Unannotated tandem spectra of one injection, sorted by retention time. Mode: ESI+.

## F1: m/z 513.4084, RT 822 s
DOMINANT, above 50% of base peak: 513.4081
TRACE, below 4%: 162.9657,164.9280,193.0666,198.0505,236.0826,243.1437,251.1528,255.0615,261.0036,264.2592,279.0068,311.3595,324.0193,346.1057,381.0177,474.8163,511.3325

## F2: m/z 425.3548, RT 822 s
DOMINANT, above 50% of base peak: 425.3555
MINOR, 4-15%: 131.0042,139.9991,144.9739,145.0162,149.0751,159.0014,160.9910,167.0344,174.9938,179.1019,184.0409,197.0419,208.0253,238.7379,343.1794,385.2422,408.3163

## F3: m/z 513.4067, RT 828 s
DOMINANT, above 50% of base peak: 513.4098
MINOR, 4-15%: 128.9518,144.1343,144.9635,147.9488,200.0304,201.1565,218.9730,259.0932,264.2659,283.2623,288.1762,311.2874,352.1076,449.3187,459.3558,483.3526,511.4011

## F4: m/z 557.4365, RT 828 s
DOMINANT, above 50% of base peak: 557.4311
MINOR, 4-15%: 148.0770,158.9636,207.1776,227.1198,257.1133,264.2685,285.8089,327.1937,331.1292,364.1824,402.7245,424.9424,429.2599,469.8786,482.7846,536.6406,555.4216

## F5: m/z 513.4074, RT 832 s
DOMINANT, above 50% of base peak: 513.4116
MINOR, 4-15%: 97.1106,111.0463,133.1066,176.9695,185.1346,201.1649,204.9776,212.0440,212.9741,264.2648,282.2751,315.0238,318.7986,415.1934,449.3078,465.3180,511.2610

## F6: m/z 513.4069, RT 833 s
DOMINANT, above 50% of base peak: 513.4080
MINOR, 4-15%: 78.1096,150.0476,157.0149,244.0738,254.0627,254.2991,256.2616,264.2635,265.2697,282.0744,283.2665,284.1212,291.2043,330.2645,373.2245,381.8099,437.2038

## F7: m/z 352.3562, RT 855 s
DOMINANT, above 50% of base peak: 352.3550
MAJOR, 15-50%: 142.1260
MINOR, 4-15%: 112.0774,138.8573,156.1369,157.1396,164.9051,179.1501,242.2989,243.1691,253.1513,285.2988,287.2427,303.1805,307.1842,309.2781,310.1596,333.1537

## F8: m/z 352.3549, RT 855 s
DOMINANT, above 50% of base peak: 352.3549
MINOR, 4-15%: 58.0342,114.1320,137.0966,171.1402,179.0993,184.0760,191.0750,239.1498,253.0276,259.1956,263.1855,293.1341,295.2137,309.1728,309.1973,350.1661,350.1931

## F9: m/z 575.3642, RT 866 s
DOMINANT, above 50% of base peak: 209.0527,475.3478
MAJOR, 15-50%: 476.3535
MINOR, 4-15%: 167.0486,173.1405,196.0389,210.0622,244.0313,291.2212,296.2153,311.1190,346.1910,378.0941,494.3599,536.0654,573.4255,573.5251,575.3619

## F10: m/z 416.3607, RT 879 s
DOMINANT, above 50% of base peak: 151.0733
MAJOR, 15-50%: 150.0657,191.1033,373.2955
MINOR, 4-15%: 108.0511,123.0766,135.0808,149.0922,152.0825,153.0858,177.1045,189.1047,190.9129,192.1093,205.1163,206.1832,414.3232,416.3644

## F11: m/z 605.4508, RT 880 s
DOMINANT, above 50% of base peak: 605.4523
MAJOR, 15-50%: 325.2093
MINOR, 4-15%: 155.0756,164.0715,170.9660,172.0385,206.1062,271.1781,315.0478,326.2177,327.2140,344.1155,349.2229,437.1828,450.2293,515.0409,537.7742,603.3967

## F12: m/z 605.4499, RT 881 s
DOMINANT, above 50% of base peak: 605.4471
MAJOR, 15-50%: 325.2090
MINOR, 4-15%: 147.1205,189.1645,197.0223,207.9937,209.0126,326.2191,327.2168,343.2050,378.0821,427.3384,429.2101,601.4910,602.4518,603.3303,603.3742,603.4080

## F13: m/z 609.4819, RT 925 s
DOMINANT, above 50% of base peak: 609.4818
MAJOR, 15-50%: 315.1792,327.2557,607.3280
MINOR, 4-15%: 177.1155,181.0122,212.1199,275.1244,327.2198,349.1755,373.2484,424.0467,437.2712,473.2468,486.2995,522.9078,546.4997,607.4837

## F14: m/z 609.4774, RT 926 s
DOMINANT, above 50% of base peak: 609.4823
MINOR, 4-15%: 142.9891,183.0854,221.1332,267.0506,373.2484,433.6584,443.0424,477.2161,493.3516,494.4692,499.1878,514.1584,524.5273,546.2953,563.8188,566.5029,605.0475

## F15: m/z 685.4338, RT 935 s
DOMINANT, above 50% of base peak: 685.4327
MINOR, 4-15%: 189.1242,243.0642,247.1752,327.1156,496.2567,498.2513,511.3185,524.3226,529.9268,563.3566,596.7563,610.4036,657.8986,683.3521
TRACE, below 4%: 191.0316,399.1278,481.9916

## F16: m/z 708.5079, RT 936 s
DOMINANT, above 50% of base peak: 495.2637,551.3254,552.3314,607.3926,663.4440
MAJOR, 15-50%: 439.2043,496.2689,552.3959,553.3212,607.4579,608.3903,664.4518
MINOR, 4-15%: 133.1047,195.1248,497.2666,603.6990,603.7380,666.4553

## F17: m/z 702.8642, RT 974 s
DOMINANT, above 50% of base peak: 184.0737,226.9514
MAJOR, 15-50%: 158.9629
MINOR, 4-15%: 185.0763,227.9773,296.8654,362.9273
TRACE, below 4%: 89.9273,181.0290,186.0788,227.9462,291.9042,294.8677,306.8952,418.3453,427.8267,430.8457,639.8303

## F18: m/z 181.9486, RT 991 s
DOMINANT, above 50% of base peak: 97.9686
MAJOR, 15-50%: 100.9333,108.9596,113.9633,116.9759,118.9449,126.9697,128.9472,140.9506,141.9578
MINOR, 4-15%: 95.9750,111.0826,117.9632,136.9552,137.9730,144.0039,151.0068,159.9694

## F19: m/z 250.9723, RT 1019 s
DOMINANT, above 50% of base peak: 115.9589
MAJOR, 15-50%: 113.9641,133.9705,168.9242,192.9455
MINOR, 4-15%: 90.9044,97.0701,99.9862,132.9744,149.1003,151.9880,155.9714,167.9118,185.9210,187.9538,203.0964,224.9396,229.9609

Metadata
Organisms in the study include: Homo sapiens, Rattus norvegicus
MS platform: maXis
Preparation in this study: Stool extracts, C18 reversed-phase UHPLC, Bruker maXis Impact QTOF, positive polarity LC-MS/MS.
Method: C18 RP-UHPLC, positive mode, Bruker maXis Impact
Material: stool
Study: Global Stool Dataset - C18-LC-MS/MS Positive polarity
